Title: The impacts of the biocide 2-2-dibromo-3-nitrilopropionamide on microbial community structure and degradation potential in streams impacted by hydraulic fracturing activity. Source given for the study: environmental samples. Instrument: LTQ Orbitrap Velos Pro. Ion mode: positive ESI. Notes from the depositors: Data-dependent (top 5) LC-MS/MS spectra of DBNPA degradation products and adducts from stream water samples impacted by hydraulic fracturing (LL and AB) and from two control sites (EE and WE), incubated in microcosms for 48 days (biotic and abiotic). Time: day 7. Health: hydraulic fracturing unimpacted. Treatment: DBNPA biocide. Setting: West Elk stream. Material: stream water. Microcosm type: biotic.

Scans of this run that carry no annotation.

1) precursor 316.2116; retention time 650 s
strong (>30%): 120.0237 298.0975
medium (5-30%): 123.1169 184.1698 224.9272 235.8880 237.8857 298.0711 298.1427 298.2210 298.9210 298.9424 307.0905
weak (<5%): 115.0387 119.9509 138.0342 173.9608 193.9778 201.1026 207.8701 237.0055 246.9479 249.8853 249.9228 253.8900 255.1592 255.8964 272.7898 286.9145 287.9727 288.9569 292.8181 297.9594 298.0152 299.1961 299.7779

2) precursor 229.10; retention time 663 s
strong (>30%): 108.0444 120.0236 210.1682 211.1715
medium (5-30%): 137.1604 157.0462 209.1652 211.0405
weak (<5%): 69.9001 80.0337 83.9754 95.0366 108.8797 128.0192 137.0565 144.1382 150.9046 162.8730 165.9148 186.8995 198.1068 222.1452

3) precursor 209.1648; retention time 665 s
strong (>30%): 100.1121 139.0866 209.1648
medium (5-30%): 110.0600 127.0866
weak (<5%): 82.0651 83.0855 84.0807 96.0807 98.0965 120.0237 122.0602 166.1592 173.0390 190.9332 192.1384 199.9778

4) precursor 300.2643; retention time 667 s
strong (>30%): 120.0237 257.9009 275.9116
medium (5-30%): 227.1752 228.1788 259.8315 282.8963 282.9633 283.0578
weak (<5%): 117.0961 119.9510 135.0555 138.0143 138.0343 184.9639 186.1674 193.1383 206.9854 209.9183 216.1247 222.9023 229.9063 258.9002 258.9814 276.9078 281.0974 282.0969 282.9976 283.0853 283.1228 283.9739 284.1042 284.2025 288.1781 293.9215

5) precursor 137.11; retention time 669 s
strong (>30%): 120.0236 137.1074
medium (5-30%): 108.0444
weak (<5%): 63.9539 79.0521 92.0543 107.9204 110.0381 110.9241 116.0705 119.0243 128.0096 134.1383

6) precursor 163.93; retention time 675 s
strong (>30%): 120.0237 146.9077
medium (5-30%): 145.9298 154.9622
weak (<5%): 95.9443 119.9508 120.9285 136.0619 139.9569 145.9661 150.0561 151.0888 153.9843 154.0833 159.0619

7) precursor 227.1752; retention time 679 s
strong (>30%): 209.1649
medium (5-30%): 100.1121 227.1756
weak (<5%): 117.1387

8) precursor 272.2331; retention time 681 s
strong (>30%): 120.0237 255.1704 256.1740
medium (5-30%): 229.0970 230.0114 231.9803 241.1548 253.0514 254.9569 255.0013
weak (<5%): 78.9968 114.0915 119.9509 135.0555 138.0343 153.0661 165.0250 189.9825 191.9418 211.0660 228.1236 229.0767 230.0516 231.8332 231.9220 231.9343 232.8675 234.9514 246.0092 246.9332 249.9440 255.0466 255.9792 256.1177 256.1538 264.9425

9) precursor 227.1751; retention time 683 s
strong (>30%): 209.1647
medium (5-30%): 100.1120 227.1754
weak (<5%): 117.1387

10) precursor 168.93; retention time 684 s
strong (>30%): 120.0237
medium (5-30%): 123.9481 136.0632 140.0900 141.1387 142.0079 150.0558 150.9145 160.0184
weak (<5%): 101.0333 119.9510 123.0809 125.9736 127.0082 127.0498 127.0581 132.0236 135.0552 137.9529 139.0865 139.9428 140.0345 141.0237 141.0515 141.0665 144.0810 144.9582 145.0186 149.9064 150.9594 151.0751 159.0615 159.9482

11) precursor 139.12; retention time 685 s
strong (>30%): 120.0237
medium (5-30%): 96.0808 98.9978 108.0030 129.9466 139.1230
weak (<5%): 83.0492 86.8948 94.0648 98.0962 110.0476 111.0443 111.0554 111.0918 119.9508 120.9531 121.0284 121.0396 121.1011 122.0601 128.9477 131.8927

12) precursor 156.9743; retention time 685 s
strong (>30%): 113.9637 120.0236 138.9638 156.9742
medium (5-30%): 94.9656
weak (<5%): 89.9638 110.0715 111.9846 112.9559 112.9762 113.0177 113.1076 114.9476 114.9590 115.9394 119.9510 122.9717 126.9554 129.0127 135.0555 135.9558 139.0755 144.0811 144.9610 147.0237

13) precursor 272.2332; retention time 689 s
strong (>30%): 120.0236 197.9723 255.1704
medium (5-30%): 225.9673 228.9933
weak (<5%): 145.1337 180.9452 199.9513 215.9828 225.1601 230.0113 231.8303 243.9780 247.0031 253.8361 253.8789 253.8926 254.0228 254.0521 254.1741

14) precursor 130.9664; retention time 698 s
strong (>30%): 112.9558 130.9665
medium (5-30%): 120.0236
weak (<5%): 86.0182 89.9398

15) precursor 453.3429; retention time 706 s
strong (>30%): 435.3343 453.3445
medium (5-30%): 209.1655 210.1495 226.1920 336.2290 436.3376
weak (<5%): 210.1687 227.1954 228.1600 326.2811 335.2452 337.2325 343.3076 417.3238 418.3271

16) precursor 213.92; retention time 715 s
strong (>30%): 120.0236 195.9121 213.9227
medium (5-30%): 100.1121 115.9759 124.9763 141.1149 155.1123 158.0270 172.1569 172.8619 182.1537 190.8724 195.9218 195.9768 196.1333 199.1805 204.0906 208.9002
weak (<5%): 117.1385 119.9511 128.0708 135.0549 167.9822 169.0057 169.9897 170.0022 170.0807 177.9659 186.9770 195.0850 200.1837 200.8680 205.1661 209.1644 210.1488

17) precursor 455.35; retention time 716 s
strong (>30%): 436.3362 455.3495
medium (5-30%): 209.1649 210.1682 226.1915 227.1949 336.2283 337.2316 418.3260 437.3394
weak (<5%): 120.0236 210.1489 211.1522 228.1595 229.1628 326.2805 327.2838 344.3100

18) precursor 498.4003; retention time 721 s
strong (>30%): 453.3454
medium (5-30%): 435.6900 453.7005 478.3071 481.3404
weak (<5%): 147.1459 173.1721 189.1630 215.1853 220.0622 222.9591 227.1696 231.9305 233.8208 240.8857 246.0908 250.7793 271.9168 354.2411 361.0455 390.9244 469.8603

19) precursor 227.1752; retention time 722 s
strong (>30%): 120.0236 210.1683
medium (5-30%): 164.1455
weak (<5%): 65.9568 100.1119 101.1154 103.1338 121.8962 122.9744 134.8677 134.9046 143.9975 146.1219 147.9872 156.9444 174.7860 184.0611 186.8257 207.9897 209.8739 212.9725 213.0933 227.1758

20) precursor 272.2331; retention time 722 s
strong (>30%): 120.0236 197.9723
medium (5-30%): 199.9515 215.9829 225.9672 243.9777 255.1704
weak (<5%): 126.9714 128.9505 143.9621 153.9456 154.9666 165.1026 169.9776 179.9618 180.9459 191.9409 198.9566 217.9619 226.0285 227.9536 227.9826 228.9931 230.8676 231.8308 237.8924 248.8902 253.8369 253.8974 253.9967 260.8917 262.8934 263.0847

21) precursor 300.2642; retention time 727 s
strong (>30%): 120.0236 227.1755 254.1343
medium (5-30%): 281.8547 281.9971 283.2015
weak (<5%): 105.9348 119.9508 123.0381 123.9452 126.1215 135.0555 138.0343 191.1545 240.9383 240.9810 255.1711 256.0076 256.9200 257.9015 258.9468 259.8303 275.9110 279.8977 281.8784 281.9606 282.0290 282.8109 282.9381 285.8825 290.7086 294.1947

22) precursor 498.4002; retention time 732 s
strong (>30%): 481.3017
medium (5-30%): 126.0992 127.1508 146.8833 153.0103 175.0617 180.1265 187.8978 208.7762 234.8489 250.1554 252.9524 289.8151 312.3714 314.1180 317.2141 326.7238 337.2116 354.2365 376.1243 382.2347 404.7886 443.2878 444.4370 453.7847 454.3481 454.6998 455.3227 463.2915

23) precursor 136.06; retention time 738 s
strong (>30%): 117.9348
medium (5-30%): 89.9398 107.9504
weak (<5%): 55.9344 73.9449 120.0236

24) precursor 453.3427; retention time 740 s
strong (>30%): 435.3344 453.3445
medium (5-30%): 209.1655 210.1495 226.1920 336.2290 436.3377
weak (<5%): 210.1687 227.1955 228.1601 326.2812 335.2452 337.2326 343.3077 417.3238 418.3273

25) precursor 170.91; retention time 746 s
strong (>30%): 120.0236
medium (5-30%): 129.9555 143.9742 152.9035
weak (<5%): 61.8859 70.0492 78.9968 102.9301 105.9349 108.9846 113.9638 119.9509 123.9453 126.9840 127.9164 130.0430 138.0344 141.0508 143.0449 143.0803 143.9872 144.0618 145.8288 147.9654 147.9692 152.8626 152.9748 152.9999 153.0241 155.9743 157.9647 161.9978 162.0564 168.8146

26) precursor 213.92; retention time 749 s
strong (>30%): 120.0236 195.9121 213.9227
medium (5-30%): 141.1149 155.1123 172.8619 195.9765 199.1804
weak (<5%): 100.1120 105.9347 115.9758 117.1385 119.9510 124.9761 158.0271 158.9741 169.9897 170.0024 172.1570 177.9669 182.1538 186.9761 190.8723 196.1328 200.1834 205.1659 208.8999 209.1647 210.1488

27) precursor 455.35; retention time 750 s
strong (>30%): 436.3362 455.3495
medium (5-30%): 209.1649 210.1682 226.1914 227.1948 336.2283 337.2316 418.3260 437.3394
weak (<5%): 120.0236 210.1489 211.1522 228.1595 326.2808 327.2838 344.3103

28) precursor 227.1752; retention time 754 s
strong (>30%): 120.0236 210.1683
medium (5-30%): 119.9509 164.1454 209.8732
weak (<5%): 72.9350 89.9613 100.1121 105.9347 107.0619 123.9454 128.8268 128.9205 138.0347 139.0778 144.1017 162.1416 168.9013 181.1837 198.1890 216.7831

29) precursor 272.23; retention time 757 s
strong (>30%): 120.0236 197.9723
medium (5-30%): 199.9514 215.9830 225.9672 243.9776 253.8976 255.1703
weak (<5%): 105.0334 105.9346 119.9507 123.9451 126.9715 128.9510 154.9665 167.0030 169.9778 179.9617 180.9452 209.9724 217.9626 226.0039 226.0282 226.9867 227.9539 230.0110 231.8303 237.8928 248.8911 250.9023 253.8373 254.0020 254.0253 257.8960 258.8954 258.9391

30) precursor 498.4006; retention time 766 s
strong (>30%): 481.3042
medium (5-30%): 211.1114 293.8456 337.2132 382.2365 385.3177 432.1349 445.2797 454.3482 455.3239 463.2940 467.8865 481.7680
weak (<5%): 127.0298 185.8061 432.8217 453.8813
